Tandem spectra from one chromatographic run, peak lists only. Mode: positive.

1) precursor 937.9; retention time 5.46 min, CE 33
# M/Z,abundance (%)
405.3,2.8
497.5,3.8
519.4,6.1
659.6,54.1
660.6,14.7
681.5,100.0
682.6,30.1
775.8,9.3
776.9,3.4

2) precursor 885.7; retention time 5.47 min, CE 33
# M/Z,abundance (%)
283.1,3.9
547.4,53.3
548.4,15.8
575.4,2.8
579.4,4.8
606.3,2.1
607.4,100.0
608.5,28.8
857.9,16.2
858.8,7.6

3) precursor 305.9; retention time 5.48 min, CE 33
# M/Z,abundance (%)
111.1,2.5
119.0,3.1
123.0,2.4
147.1,2.2
149.2,2.6
159.2,2.7
161.2,3.0
165.0,2.1
177.1,2.9
179.2,6.7
187.2,2.2
201.2,2.3
205.2,8.5
215.1,15.5
217.2,2.7
229.2,2.5
231.2,8.7
233.2,19.6
245.2,2.2
261.1,3.3
271.2,50.8
273.3,2.1
287.4,14.0
288.1,17.7
289.4,100.0

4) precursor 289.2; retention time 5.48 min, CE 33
# M/Z,abundance (%)
95.1,2.6
109.0,2.8
110.9,2.1
119.0,2.2
123.1,3.7
133.1,4.7
135.0,5.8
147.1,3.6
149.2,2.7
161.0,4.3
162.9,2.5
165.1,2.8
175.1,2.3
177.2,2.1
179.2,3.9
187.1,2.7
189.1,2.2
191.2,2.5
201.2,4.7
203.3,3.3
205.2,3.4
215.1,9.2
229.4,3.6
231.2,21.8
233.1,4.1
245.1,10.5
261.4,2.4
271.2,100.0

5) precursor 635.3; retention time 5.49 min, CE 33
# M/Z,abundance (%)
329.3,100.0

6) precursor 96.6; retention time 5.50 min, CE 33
# M/Z,abundance (%)
79.1,0.8
96.9,100.0

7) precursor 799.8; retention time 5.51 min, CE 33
# M/Z,abundance (%)
519.4,100.0
520.6,31.6
521.5,85.2
522.4,23.0

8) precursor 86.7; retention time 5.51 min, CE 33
# M/Z,abundance (%)
86.2,13.7
86.9,100.0

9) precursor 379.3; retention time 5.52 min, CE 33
# M/Z,abundance (%)
250.1,95.1
360.7,2.2
361.9,100.0

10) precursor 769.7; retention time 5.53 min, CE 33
# M/Z,abundance (%)
491.4,100.0
492.4,18.9
519.4,41.0
520.4,9.9

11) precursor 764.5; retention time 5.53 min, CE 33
# M/Z,abundance (%)
307.2,3.9
335.3,5.6
337.4,3.0
475.6,2.5
493.6,4.1
567.6,17.0
585.6,100.0
729.6,5.7

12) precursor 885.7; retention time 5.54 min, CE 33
# M/Z,abundance (%)
547.5,52.6
548.6,15.5
575.4,2.9
579.4,4.7
607.4,100.0
608.4,27.2
857.7,15.4
858.8,8.0

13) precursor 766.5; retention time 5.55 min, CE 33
# M/Z,abundance (%)
307.4,3.1
335.5,4.7
475.6,2.5
493.6,3.4
567.6,14.9
568.7,7.0
585.5,100.0
586.6,44.6
729.6,5.1
730.6,2.7

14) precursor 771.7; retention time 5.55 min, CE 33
# M/Z,abundance (%)
491.4,100.0
492.4,24.0
493.5,4.8
519.4,36.4
520.4,11.9
521.5,2.6

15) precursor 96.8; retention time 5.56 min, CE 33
# M/Z,abundance (%)
96.0,100.0
97.0,22.6

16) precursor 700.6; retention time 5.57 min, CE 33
# M/Z,abundance (%)
357.4,19.3
358.4,2.5
375.4,5.0
411.5,2.7
429.4,45.7
430.5,7.5
681.4,10.1
682.8,14.4
683.5,100.0

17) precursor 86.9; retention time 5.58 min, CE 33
# M/Z,abundance (%)
86.0,6.6
86.9,100.0

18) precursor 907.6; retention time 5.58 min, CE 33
# M/Z,abundance (%)
287.0,3.0
553.4,100.0
554.4,25.3
597.2,2.3
628.5,3.5
629.4,15.4
630.4,3.4

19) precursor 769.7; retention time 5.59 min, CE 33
# M/Z,abundance (%)
491.4,100.0
492.4,19.4
519.5,42.4
520.5,10.2

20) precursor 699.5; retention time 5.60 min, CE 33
# M/Z,abundance (%)
269.1,4.1
357.4,42.7
375.1,7.3
411.5,3.2
429.4,100.0
663.8,2.0
680.8,2.7
681.5,24.9

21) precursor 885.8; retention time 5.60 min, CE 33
# M/Z,abundance (%)
547.4,52.5
548.6,14.8
575.4,2.9
579.4,3.8
607.4,100.0
608.4,27.2
857.9,14.0
858.9,7.0

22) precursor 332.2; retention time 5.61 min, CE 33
# M/Z,abundance (%)
269.0,8.6
277.3,2.5
299.3,3.3
313.4,10.3
314.6,17.9
315.3,100.0

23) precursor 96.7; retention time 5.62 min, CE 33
# M/Z,abundance (%)
95.8,100.0
97.0,16.7

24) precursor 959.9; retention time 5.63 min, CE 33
# M/Z,abundance (%)
519.4,7.5
681.6,100.0
682.6,29.1
797.8,5.2
798.8,2.4

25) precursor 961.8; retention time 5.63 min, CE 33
# M/Z,abundance (%)
519.5,4.9
681.5,100.0
682.5,34.3
683.6,8.0
797.7,4.5
798.8,2.4

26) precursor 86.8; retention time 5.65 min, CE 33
# M/Z,abundance (%)
85.9,5.7
86.9,100.0

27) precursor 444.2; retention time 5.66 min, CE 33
# M/Z,abundance (%)
261.2,5.5
315.2,3.4
415.3,2.2
425.5,3.0
427.2,100.0

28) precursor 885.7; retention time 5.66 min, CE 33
# M/Z,abundance (%)
283.1,2.2
547.4,49.3
548.4,13.8
575.4,2.5
579.5,4.1
607.4,100.0
608.4,22.2
857.7,14.5
858.8,6.1

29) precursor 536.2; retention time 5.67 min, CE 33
# M/Z,abundance (%)
221.1,2.4
281.2,81.9
296.9,2.3
298.8,36.8
415.2,4.3
503.1,64.5
519.0,100.0

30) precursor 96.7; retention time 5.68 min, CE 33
# M/Z,abundance (%)
95.9,100.0
97.0,20.5

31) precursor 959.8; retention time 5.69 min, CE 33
# M/Z,abundance (%)
519.6,7.5
681.4,100.0
682.5,28.3
797.7,5.1
798.7,2.8

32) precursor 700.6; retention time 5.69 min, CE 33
# M/Z,abundance (%)
357.3,13.4
358.3,3.0
375.2,3.3
429.3,36.0
430.6,8.0
681.4,7.6
682.9,19.8
683.6,100.0

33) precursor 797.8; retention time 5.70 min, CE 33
# M/Z,abundance (%)
375.4,4.9
441.6,2.2
445.5,16.7
446.5,2.7
459.4,12.9
460.5,3.8
463.5,100.0
464.6,17.5
495.9,3.1
497.7,2.2
518.5,6.6
519.6,50.8
520.6,14.8
521.7,2.7
523.6,8.8
524.7,3.1
537.5,2.4
551.7,3.7
591.5,2.2
689.8,4.1
690.6,2.2
741.8,6.7
778.9,3.1
779.8,9.9
780.7,2.8

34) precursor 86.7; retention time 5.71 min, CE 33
# M/Z,abundance (%)
86.0,7.1
86.9,100.0

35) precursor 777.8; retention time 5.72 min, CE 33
# M/Z,abundance (%)
495.5,100.0
496.6,22.9
497.6,23.1
498.6,3.9
521.5,23.7
522.7,6.5
523.6,33.3
524.6,8.1

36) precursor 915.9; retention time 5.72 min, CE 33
# M/Z,abundance (%)
497.6,6.3
659.6,100.0
660.6,25.1
753.8,5.1
754.8,2.1
879.9,4.4

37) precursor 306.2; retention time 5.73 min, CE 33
# M/Z,abundance (%)
118.9,2.4
123.1,2.3
147.0,2.2
159.1,2.0
179.1,5.6
201.2,2.3
205.1,8.1
215.2,12.7
229.0,2.8
231.3,5.4
233.2,19.3
261.1,4.9
271.4,36.6
273.2,2.6
287.3,3.8
288.1,10.5
289.3,100.0

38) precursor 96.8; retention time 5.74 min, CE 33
# M/Z,abundance (%)
95.9,100.0
97.0,26.2

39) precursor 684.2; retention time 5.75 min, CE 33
# M/Z,abundance (%)
221.2,2.7
251.1,3.1
267.2,2.8
269.1,2.7
325.2,10.0
341.2,54.8
355.1,17.8
358.7,19.2
413.2,3.3
429.2,100.0
445.1,2.6

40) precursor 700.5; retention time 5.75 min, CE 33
# M/Z,abundance (%)
357.3,13.2
375.2,2.1
429.4,22.7
430.4,4.7
681.3,6.0
682.7,8.7
683.5,100.0

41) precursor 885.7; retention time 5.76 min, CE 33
# M/Z,abundance (%)
283.1,30.4
547.4,33.9
548.5,8.2
575.5,3.2
579.5,2.8
603.5,8.5
604.7,4.3
607.4,100.0
608.5,19.1
625.7,5.3
825.7,3.3
826.8,2.0
857.8,14.6
858.7,4.8
867.7,3.7

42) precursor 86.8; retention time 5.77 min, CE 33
# M/Z,abundance (%)
86.2,13.2
86.9,100.0

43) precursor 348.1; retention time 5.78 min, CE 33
# M/Z,abundance (%)
313.5,2.1
331.2,100.0

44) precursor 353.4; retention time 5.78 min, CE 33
# M/Z,abundance (%)
189.5,7.0
192.2,6.0
205.1,6.2
212.2,5.3
213.3,6.5
216.9,100.0
219.1,4.9
226.9,8.0
239.9,7.1
240.9,8.4
261.1,11.2
262.3,4.9
279.3,9.3
293.4,8.3
294.5,8.5
296.5,12.3
298.6,7.5
303.4,5.1
311.6,6.3
317.2,8.8
320.7,22.0
321.3,16.9
322.3,10.5
323.4,10.8
334.8,15.8
335.5,44.5
336.5,13.6
353.7,7.0

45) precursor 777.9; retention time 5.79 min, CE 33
# M/Z,abundance (%)
497.6,66.9
498.5,14.2
521.6,100.0
522.6,21.6
719.5,3.9

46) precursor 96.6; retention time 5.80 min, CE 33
# M/Z,abundance (%)
68.9,0.9
78.9,1.2
96.8,100.0

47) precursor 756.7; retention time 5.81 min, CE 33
# M/Z,abundance (%)
324.5,16.5
419.8,15.7
455.0,29.1
455.6,25.9
470.5,15.8
478.5,38.6
482.9,50.4
483.7,30.8
496.4,100.0
497.7,21.7
500.6,78.0
509.8,40.2
530.1,29.9
573.8,39.8
574.7,27.6
577.7,17.3
686.9,25.3
689.3,19.6
697.8,18.2
699.6,19.3
719.5,15.8
720.8,48.7
722.3,28.2
724.7,19.1
736.9,32.2
738.2,42.9
738.9,38.0
741.3,16.4

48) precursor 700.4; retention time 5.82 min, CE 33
# M/Z,abundance (%)
357.3,13.6
358.4,3.0
375.0,2.0
429.3,20.6
430.4,5.0
681.3,5.7
682.6,9.9
683.5,100.0

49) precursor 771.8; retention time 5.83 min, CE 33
# M/Z,abundance (%)
491.4,4.9
493.5,100.0
494.6,19.2
519.5,46.8
520.6,8.9

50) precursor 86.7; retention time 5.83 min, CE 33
# M/Z,abundance (%)
86.4,23.3
87.1,100.0

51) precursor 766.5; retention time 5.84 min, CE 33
# M/Z,abundance (%)
309.5,6.4
335.2,7.2
443.5,2.0
463.6,2.1
482.6,6.8
483.7,2.4
489.7,2.4
495.7,2.6
510.5,3.1
521.4,5.7
569.5,24.8
577.6,2.6
585.0,3.4
587.1,12.7
587.8,100.0
731.5,4.0
733.7,4.0
746.6,6.8
747.6,3.9
749.4,3.5

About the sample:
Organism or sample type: Nicotiana tabacum
This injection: method: LC-MS positive ion mode, Thermo LTQ; material: leaf; strain: White Burley
Data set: M-CMV infected Nicotiana tabacum
Accession: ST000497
